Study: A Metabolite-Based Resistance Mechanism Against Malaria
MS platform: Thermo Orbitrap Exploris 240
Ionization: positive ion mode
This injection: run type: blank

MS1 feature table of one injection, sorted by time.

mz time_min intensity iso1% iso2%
342.3108 8.11 1.0e4 - -
228.0071 8.12 3.2e4 - -
332.3201 8.12 1.9e4 - -
89.0788 8.12 1.5e4 - -
187.9808 8.14 2.2e4 - -
161.9830 8.14 1.2e4 - -
454.3726 8.14 1.1e4 - -
218.1495 8.14 1.1e4 - -
158.9637 8.14 1.1e4 - -
297.2894 8.14 9.7e3 - -
393.2967 8.15 1.4e4 - -
308.8894 8.15 1.2e4 - -
73.0840 8.15 1.0e4 - -
377.8061 8.15 1.0e4 - -
227.0095 8.17 4.2e4 - -
214.1797 8.17 1.1e4 - -
254.2667 8.17 1.0e4 - -
388.8326 8.18 1.6e4 - -
182.9806 8.18 1.6e4 - -
524.3600 8.21 1.2e4 - -
337.3135 8.21 1.1e4 - -
227.1273 8.21 1.1e4 - -
129.1383 8.21 1.0e4 - -
191.1538 8.21 1.0e4 - -
306.8941 8.23 2.5e4 - -
293.8844 8.23 1.3e4 - -
343.3310 8.23 1.0e4 - -
163.1226 8.23 9.9e3 - -
72.0442 8.23 9.8e3 - -
146.1536 8.23 9.7e3 - -
103.1227 8.24 6.3e4 - -
307.8917 8.24 3.1e4 - -
310.9113 8.24 1.2e4 - -
365.3447 8.24 1.1e4 - -
270.1905 8.24 1.1e4 - -
360.8742 8.26 2.8e4 - -
149.9524 8.26 1.5e4 - -
190.9790 8.27 4.6e4 - -
210.1120 8.27 3.2e4 - -
480.3340 8.27 1.7e4 - -
186.1960 8.27 1.2e4 - -
365.1564 8.27 1.0e4 - -
324.2374 8.27 1.0e4 - -
325.2479 8.27 9.9e3 - -
160.9852 8.29 4.8e4 - -
141.9830 8.29 4.2e4 - -
162.9806 8.29 2.2e4 - -
422.3831 8.29 1.3e4 - -
184.1440 8.29 1.2e4 - -
352.2452 8.29 1.1e4 - -
127.1227 8.30 1.4e4 - -
120.0805 8.30 1.1e4 - -
202.9150 8.32 1.7e4 - -
267.1797 8.32 1.1e4 - -
183.1681 8.32 1.1e4 - -
709.5132 8.33 1.5e4 - -
177.1130 8.33 1.5e4 - -
231.0834 8.35 2.6e4 - -
287.1460 8.35 2.2e4 - -
376.3244 8.35 1.8e4 - -
416.3726 8.35 1.7e4 - -
225.7922 8.35 1.4e4 - -
362.7832 8.35 1.3e4 - -
364.7803 8.35 1.2e4 - -
270.1543 8.35 1.2e4 - -
187.9308 8.37 4.7e4 - -
259.1224 8.37 4.1e4 - -
215.9828 8.37 3.7e4 - -
285.7477 8.37 2.9e4 - -
194.8832 8.37 2.8e4 - -
394.3417 8.37 2.7e4 - -
228.9573 8.37 2.5e4 - -
381.7124 8.37 2.1e4 - -
284.7499 8.37 2.1e4 - -
230.9543 8.37 1.5e4 - -
282.7528 8.37 1.5e4 - -
218.1494 8.37 1.5e4 - -
169.0968 8.37 1.5e4 - -
289.0888 8.37 1.3e4 - -
227.7892 8.37 1.2e4 - -
210.1344 8.37 1.1e4 - -
286.7464 8.37 1.1e4 - -
71.0602 8.37 9.5e3 - -
192.8862 8.38 5.3e4 - -
235.9098 8.38 3.8e4 - -
266.7790 8.38 3.4e4 - -
343.7062 8.38 3.0e4 - -
189.9279 8.38 2.8e4 - -
345.7033 8.38 2.2e4 - -
383.7095 8.38 2.2e4 - -
718.0206 8.38 2.1e4 - -
341.7091 8.38 2.1e4 - -
176.9535 8.38 2.0e4 - -
382.7108 8.38 1.7e4 - -
283.7508 8.38 1.7e4 - -
343.2083 8.38 1.5e4 - -
195.1430 8.38 1.5e4 - -
288.1570 8.38 1.4e4 - -
456.6033 8.38 1.4e4 - -
378.7175 8.38 1.4e4 - -
